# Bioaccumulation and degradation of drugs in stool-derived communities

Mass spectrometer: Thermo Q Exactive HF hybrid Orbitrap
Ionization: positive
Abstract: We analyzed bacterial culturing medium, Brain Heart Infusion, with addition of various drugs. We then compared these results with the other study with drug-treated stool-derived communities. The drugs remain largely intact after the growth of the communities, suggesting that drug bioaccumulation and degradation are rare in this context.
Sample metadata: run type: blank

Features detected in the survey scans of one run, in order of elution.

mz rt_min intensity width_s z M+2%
228.9907 2.88 4.4e4 3 - -
255.9515 2.88 3.7e4 2 - -
246.1813 2.89 7.6e4 4 - -
285.9410 2.89 6.7e4 4 - -
214.1146 2.89 5.3e4 4 - -
248.1064 2.89 4.4e4 5 - -
338.1823 2.89 3.5e4 2 - -
235.1188 2.89 3.0e4 3 - -
77.0395 2.89 1.8e5 5 - -
214.0336 2.89 1.7e5 5 - -
690.3415 2.89 1.6e5 2 3 -
196.1591 2.89 1.2e5 8 - -
178.0087 2.89 7.2e4 3 - -
307.9229 2.89 6.8e4 2 - -
163.1246 2.89 6.3e4 7 - -
315.1495 2.89 5.2e4 5 - -
380.8870 2.89 5.1e4 5 - -
253.1798 2.89 4.8e4 5 - -
326.2537 2.89 4.6e4 6 - -
183.1016 2.89 4.5e4 8 - -
389.2397 2.89 3.5e4 3 - -
537.5355 2.89 3.5e4 4 - -
661.3307 2.89 3.2e4 2 - -
213.0772 2.89 3.1e4 4 - -
646.9951 2.90 1.0e5 4 - -
178.0587 2.90 1.0e5 4 - -
88.0397 2.90 8.5e4 6 - -
189.1597 2.90 7.2e4 2 - -
277.1030 2.90 6.0e4 2 - -
179.1278 2.90 5.8e4 8 - -
145.1224 2.90 5.3e4 28 - -
180.0867 2.90 5.3e4 3 - -
329.9051 2.90 5.0e4 4 - -
111.0443 2.90 5.0e4 2 - -
209.1538 2.90 4.5e4 4 - -
190.1073 2.90 3.6e4 4 - -
230.2475 2.90 3.5e4 3 - -
134.0449 2.91 8.0e5 3 - -
110.0715 2.91 5.1e5 4 - -
313.8888 2.91 2.9e5 5 - -
227.1138 2.91 9.9e4 6 - -
157.1348 2.91 9.4e4 2 - -
139.0502 2.91 6.7e4 10 - -
242.9826 2.91 6.6e4 7 - -
340.8499 2.91 6.3e4 4 - -
207.1591 2.91 5.8e4 5 - -
62.0606 2.91 5.6e4 5 - -
116.0344 2.91 5.0e4 4 - -
447.3465 2.91 4.5e4 5 - -
420.3328 2.91 4.5e4 2 - -
275.9597 2.91 4.3e4 5 - -
133.0794 2.91 3.9e4 6 - -
142.0500 2.91 3.7e4 4 - -
153.0658 2.91 3.7e4 4 - -
271.2266 2.91 3.3e4 4 - -
234.9565 2.92 5.6e5 7 - -
262.9070 2.92 2.9e5 4 - -
214.1018 2.92 2.5e5 4 - -
193.9301 2.92 2.2e5 7 - -
214.1088 2.92 1.2e5 6 - -
238.9521 2.92 6.6e4 3 - -
382.8659 2.92 5.5e4 3 - -
232.9612 2.92 5.3e4 5 - -
362.8319 2.92 4.4e4 4 - -
414.8030 2.92 4.1e4 3 - -
169.0860 2.92 3.8e4 8 - -
236.1126 2.92 3.8e4 5 - -
218.9843 2.92 3.8e4 3 - -
512.7802 2.92 3.4e4 3 - -
178.0355 2.92 3.3e4 3 - -
291.9069 2.92 5.7e5 4 - -
370.8392 2.92 3.4e5 3 - -
348.8573 2.92 2.4e5 3 - -
411.8661 2.92 2.2e5 3 - -
389.8837 2.92 1.5e5 2 - -
392.8214 2.92 1.4e5 3 - -
215.0164 2.92 1.2e5 3 - -
226.0822 2.92 1.1e5 4 - -
490.7980 2.92 1.0e5 2 - -
272.8625 2.92 9.7e4 4 - -
178.0711 2.92 9.7e4 2 - -
211.9405 2.92 9.6e4 3 - -
360.8840 2.92 8.8e4 3 - -
338.9018 2.92 8.2e4 2 - -
468.8167 2.92 7.7e4 2 - -
443.8027 2.92 7.7e4 3 - -
112.0508 2.92 6.7e4 5 - -
250.8805 2.92 6.2e4 3 - -
109.1014 2.92 5.7e4 23 - -
184.0605 2.92 5.6e4 2 - -
289.9115 2.92 5.6e4 2 - -
276.1196 2.92 5.0e4 2 - -
324.0593 2.92 4.9e4 3 - -
100.0396 2.92 4.8e4 20 - -
163.1709 2.92 4.6e4 26 - -
295.1137 2.92 4.4e4 3 - -
309.9174 2.92 4.3e4 3 - -
240.9250 2.93 2.9e5 3 - -
332.9335 2.93 2.8e5 4 - -
197.1010 2.93 1.1e5 4 - -
268.1035 2.93 1.1e5 4 - -
174.0874 2.93 9.9e4 5 - -
327.0780 2.93 7.6e4 4 - -
192.0865 2.93 7.5e4 3 - -
293.9074 2.93 6.7e4 3 - -
152.1280 2.93 5.9e4 9 - -
158.9221 2.93 5.8e4 5 - -
194.0812 2.93 5.1e4 3 - -
73.0653 2.93 4.3e4 5 - -
338.3418 2.93 4.2e4 6 - -
458.8611 2.93 4.2e4 3 - -
296.2069 2.93 4.0e4 2 - -
343.1537 2.93 3.9e4 2 - -
344.0350 2.93 3.5e4 2 - -
213.1131 2.93 3.2e4 4 - -
169.0946 2.94 2.7e5 3 - -
364.0653 2.94 9.5e4 3 - -
299.0091 2.94 7.1e4 3 - -
204.1449 2.94 6.5e5 2 - -
302.1216 2.94 4.9e5 2 - -
203.1387 2.94 1.5e5 2 - -
334.0592 2.94 1.4e5 3 - -
318.1297 2.94 6.7e4 8 - -
117.0661 2.94 6.6e4 5 - -
180.1503 2.95 7.9e5 2 - -
137.1415 2.95 4.1e5 2 - -
165.1363 2.95 3.1e5 3 - -
214.0800 2.95 2.7e5 8 - -
176.1159 2.95 1.6e5 3 - -
198.1768 2.95 1.4e5 18 - -
181.4755 2.95 1.3e5 2 - -
174.1124 2.95 5.9e4 13 - -
134.1061 2.95 5.8e4 10 - -
307.0592 2.96 3.6e5 2 - -
297.1038 2.96 2.2e5 2 - -
405.0360 2.96 1.6e5 2 - -
395.0807 2.96 1.4e5 2 - -
182.8542 2.96 1.4e5 2 - -
77.1099 2.96 1.3e5 2 - -
196.1182 2.96 9.9e4 2 - -
196.2195 2.96 7.6e4 16 - -
137.1525 2.96 6.3e5 2 - -
90.1188 2.96 5.5e5 2 - -
246.1561 2.96 5.5e5 3 - -
137.1303 2.96 5.0e5 2 - -
309.3187 2.96 3.9e5 2 - -
156.1603 2.96 3.9e5 2 - -
255.0878 2.96 3.2e5 2 - -
363.2382 2.96 2.4e5 2 - -
199.1269 2.96 2.2e5 2 - -
527.2541 2.96 1.8e5 2 - -
275.1220 2.96 1.8e5 2 - -
329.0413 2.96 1.5e5 2 - -
129.1023 2.96 1.3e5 5 - -
277.0698 2.96 1.2e5 2 - -
122.1084 2.96 1.1e5 3 - -
154.6226 2.96 9.2e4 2 - -
303.2140 2.96 8.3e4 2 - -
257.1247 2.96 6.5e4 2 - -
74.0243 2.96 5.6e4 4 - -
221.1536 2.96 5.4e4 14 - -
132.1296 2.96 5.1e4 48 - -
244.1910 2.96 4.6e4 7 - -
462.1468 2.96 4.4e4 5 - -
63.9983 2.96 4.2e4 3 - -
123.1147 2.97 8.0e5 3 - -
133.0972 2.97 5.9e5 2 - -
115.0868 2.97 2.9e5 7 - -
259.0838 2.97 1.2e5 2 - -
228.2322 2.97 1.0e5 4 - -
285.1194 2.97 8.2e4 4 - -
463.2152 2.97 7.1e4 2 - -
139.0867 2.97 6.7e4 5 - -
148.0969 2.97 5.9e4 4 - -
218.1493 2.98 2.9e5 2 - -
257.0882 2.98 2.7e5 2 - -
309.0595 2.98 2.7e5 3 - -
139.1349 2.98 2.0e5 2 - -
122.1307 2.98 1.7e5 2 - -
331.0416 2.98 1.5e5 2 - -
311.0550 2.98 1.3e5 1 - -
213.0983 2.98 1.2e5 4 - -
641.8217 2.98 1.2e5 3 2 -
129.1205 2.98 1.0e5 5 - -
407.0365 2.98 9.8e4 3 - -
250.9999 2.98 4.6e4 9 - -
576.3016 2.99 5.5e5 3 2 -
304.1615 2.99 4.0e5 3 - -
213.2076 2.99 4.0e5 5 - -
232.1404 2.99 3.1e5 4 - -
337.1718 2.99 2.7e5 4 - -
257.2336 2.99 2.4e5 3 - -
248.1606 2.99 2.1e5 4 - -
243.1090 2.99 1.4e5 4 - -
188.9786 2.99 1.2e5 3 - -
284.1354 2.99 1.1e5 3 - -
163.0945 2.99 4.8e4 9 - -
139.9879 2.99 6.0e5 5 - -
143.9590 2.99 2.5e5 4 - -
276.1555 2.99 2.4e5 4 - -
141.9834 2.99 2.4e5 4 - -
293.9073 2.99 1.3e5 3 - -
226.0121 2.99 1.2e5 4 - -
161.9695 2.99 1.2e5 3 - -
160.9857 2.99 1.1e5 4 - -
330.9159 2.99 7.6e4 5 - -
189.1233 2.99 7.2e4 13 - -
228.0077 2.99 6.7e4 4 - -
238.1551 2.99 6.6e4 2 - -
271.1036 2.99 6.3e4 3 - -
293.1961 2.99 6.0e4 3 - -
141.1023 2.99 5.8e4 4 - -
233.0786 2.99 5.7e4 8 - -
116.9721 2.99 5.4e4 2 - -
137.0710 2.99 4.5e4 4 - -
140.9959 3.00 2.9e5 4 - -
315.8893 3.00 9.2e4 3 - -
196.1185 3.00 7.8e4 10 - -
212.9570 3.00 6.4e4 5 - -
265.9133 3.00 6.2e4 4 - -
88.0397 3.00 5.5e4 8 - -
289.9805 3.00 5.2e4 3 - -
202.9961 3.00 4.9e4 3 - -
199.1693 3.00 4.7e4 3 - -
195.9307 3.00 4.5e4 4 - -
236.9569 3.01 5.2e5 4 - -
507.2658 3.01 3.0e5 6 - -
238.9523 3.01 2.2e5 4 - -
263.9179 3.01 1.3e5 4 - -
142.9913 3.01 1.3e5 4 - -
145.9545 3.01 1.1e5 4 - -
334.9341 3.01 9.2e4 3 - -
208.6526 3.01 8.2e4 3 - -
60.0579 3.01 7.1e4 10 - -
201.9759 3.01 6.8e4 3 - -
377.1305 3.01 6.7e4 4 - -
134.0448 3.01 6.6e4 6 - -
327.0781 3.01 6.1e4 8 - -
117.0661 3.01 5.9e4 3 - -
238.1652 3.01 5.4e4 8 - -
125.1075 3.01 5.4e4 5 - -
125.9725 3.01 4.9e4 4 - -
151.1117 3.01 4.2e4 3 - -
209.1538 3.01 4.2e4 3 - -
218.1388 3.01 3.6e4 5 - -
152.0706 3.01 3.4e4 4 - -
194.0814 3.01 3.3e4 4 - -
204.1342 3.01 2.1e5 4 - -
327.6822 3.01 1.1e5 3 - -
277.1394 3.01 9.5e4 3 - -
262.9070 3.01 8.1e4 5 - -
289.8895 3.01 4.8e4 4 - -
252.1808 3.01 4.4e4 6 - -
111.0443 3.01 4.3e4 2 - -
160.0969 3.01 3.1e4 3 - -
290.1458 3.02 2.1e5 3 - -
303.1775 3.02 1.7e5 5 - -
361.1832 3.02 6.1e4 4 - -
170.1177 3.02 5.1e4 3 - -
123.0807 3.02 3.9e4 8 - -
219.1573 3.02 3.9e4 4 - -
370.8397 3.02 3.5e4 4 - -
86.0604 3.03 4.7e5 13 - -
234.1447 3.03 2.1e5 3 - -
262.1398 3.03 2.0e5 4 - -
261.1559 3.03 1.7e5 3 - -
262.1512 3.03 1.5e5 4 - -
259.1708 3.03 1.5e5 3 - -
98.5944 3.03 1.5e5 6 - -
233.1245 3.03 1.4e5 6 - -
333.1772 3.03 1.2e5 3 - -
404.2140 3.03 1.2e5 3 - -
591.2937 3.03 1.1e5 4 2 -
289.1620 3.03 1.1e5 3 - -
275.1715 3.03 8.7e4 4 - -
179.0637 3.03 6.2e4 10 - -
338.8473 3.03 5.3e4 5 - -
266.1661 3.03 5.0e4 4 - -
536.1653 3.03 4.3e4 4 - -
199.1321 3.03 4.2e4 5 - -
181.1222 3.03 4.1e4 2 - -
252.1888 3.03 4.0e4 2 - -
198.1340 3.03 3.3e4 2 - -
223.0747 3.03 1.4e5 4 - -
313.8889 3.03 9.4e4 5 - -
177.0547 3.03 7.3e4 7 - -
210.1701 3.03 7.1e4 4 - -
391.1820 3.03 5.9e4 2 - -
293.1357 3.03 5.9e4 3 - -
163.1413 3.03 5.7e4 2 - -
196.1545 3.03 4.8e4 8 - -
316.1875 3.04 6.7e5 4 2 -
309.1657 3.04 2.6e5 5 - -
507.7673 3.04 1.9e5 6 - -
218.1863 3.04 1.4e5 3 - -
517.3344 3.04 9.1e4 3 - -
164.9301 3.04 8.4e4 5 - -
485.9730 3.04 7.7e4 5 - -
390.1985 3.04 7.5e4 2 - -
397.2560 3.04 6.9e4 5 - -
160.1809 3.04 5.9e4 2 - -
174.0874 3.04 5.8e4 8 - -
309.2274 3.04 5.6e4 10 - -
515.2633 3.04 4.4e4 3 - -
242.8732 3.04 4.4e4 4 - -
319.1616 3.04 3.8e4 2 - -
349.1719 3.05 9.6e4 3 - -
140.9618 3.05 7.5e4 9 - -
142.5897 3.05 6.2e4 2 - -
138.0550 3.05 4.5e4 7 - -
62.0606 3.05 4.4e4 5 - -
296.2065 3.05 3.0e4 3 - -
129.1388 3.05 4.6e5 3 - -
81.0174 3.05 4.2e5 30 - -
112.1123 3.05 2.0e5 3 - -
77.0395 3.05 1.8e5 4 - -
312.1779 3.05 1.2e5 5 - -
236.9983 3.05 1.2e5 4 - -
205.1182 3.05 9.3e4 6 - -
147.1623 3.05 7.1e4 5 - -
156.5926 3.05 7.0e4 3 - -
139.0503 3.05 5.1e4 6 - -
118.0689 3.05 4.7e4 4 - -
125.0963 3.05 3.5e4 2 - -
198.2365 3.05 3.0e4 3 - -
259.6273 3.06 9.2e4 4 - -
251.0001 3.06 5.3e4 3 - -
202.1438 3.06 4.0e4 2 - -
377.1664 3.06 3.6e4 2 - -
181.9883 3.07 1.4e5 8 - -
491.7880 3.07 1.1e5 3 2 -
215.0163 3.07 1.0e5 5 - -
152.1105 3.07 8.1e4 4 - -
216.6320 3.07 5.6e4 2 - -
113.1076 3.07 5.3e4 25 - -
373.1775 3.07 5.2e4 2 - -
185.1033 3.07 4.5e4 2 - -
156.1019 3.07 4.4e4 7 - -
178.1076 3.07 4.1e4 2 - -
315.1495 3.07 4.0e4 4 - -
268.1040 3.07 4.0e4 5 - -
86.0604 3.08 4.7e5 3 - -
142.9386 3.08 1.4e5 2 - -
226.0823 3.08 1.2e5 7 - -
380.2166 3.08 9.2e4 5 - -
291.8975 3.08 8.5e4 3 - -
187.6291 3.08 7.0e4 3 - -
236.9475 3.08 6.8e4 2 - -
313.8792 3.08 6.5e4 2 - -
174.1125 3.08 5.0e4 3 - -
276.2111 3.08 4.4e4 4 - -
208.1906 3.08 3.8e4 3 - -
234.9472 3.08 2.2e5 3 - -
214.0703 3.08 1.5e5 9 - -
486.3072 3.08 8.4e4 6 - -
312.6536 3.08 8.3e4 3 - -
261.9082 3.08 8.0e4 3 - -
112.0508 3.08 5.0e4 13 - -
230.6348 3.08 3.8e4 3 - -
244.1910 3.08 3.7e4 5 - -
196.1614 3.09 1.1e5 10 - -
273.6485 3.09 9.4e4 5 - -
128.0194 3.09 9.2e4 10 - -
214.1121 3.09 7.5e4 6 - -
79.0250 3.09 5.5e4 5 - -
98.0967 3.09 4.4e4 5 - -
196.1871 3.09 3.5e4 2 - -
303.2139 3.10 3.2e5 4 - -
166.1137 3.10 2.1e5 4 - -
322.1749 3.10 1.5e5 2 2 -
169.0458 3.10 5.9e4 8 - -
346.2450 3.10 5.5e4 3 - -
134.1062 3.10 5.3e4 5 - -
135.0804 3.10 5.2e4 10 - -
146.0602 3.10 4.2e4 8 - -
212.1491 3.10 3.7e4 5 - -
420.3330 3.10 3.7e4 5 - -
197.1537 3.10 3.5e4 3 - -
111.0806 3.10 3.3e4 3 - -
151.0353 3.10 4.0e5 10 - -
275.2078 3.10 3.3e5 5 - -
308.2180 3.10 1.2e5 3 - -
266.6583 3.10 9.0e4 4 - -
196.1794 3.10 8.4e4 5 - -
236.1127 3.10 5.9e4 7 - -
251.1277 3.10 5.7e4 33 - -
163.1250 3.10 5.2e4 4 - -
536.1650 3.10 4.5e4 2 - -
214.1159 3.10 3.8e4 7 - -
346.0317 3.10 3.4e4 2 - -
357.6934 3.11 7.5e4 5 - -
242.8731 3.11 3.9e4 4 - -
348.5335 3.12 8.6e4 3 - -
110.0090 3.12 8.4e4 9 - -
79.0086 3.12 6.1e4 13 - -
118.0630 3.12 4.2e4 3 - -
177.1485 3.12 4.1e4 4 - -
152.0360 3.13 6.2e4 9 - -
206.6369 3.13 5.7e4 2 - -
255.9388 3.13 5.6e4 6 - -
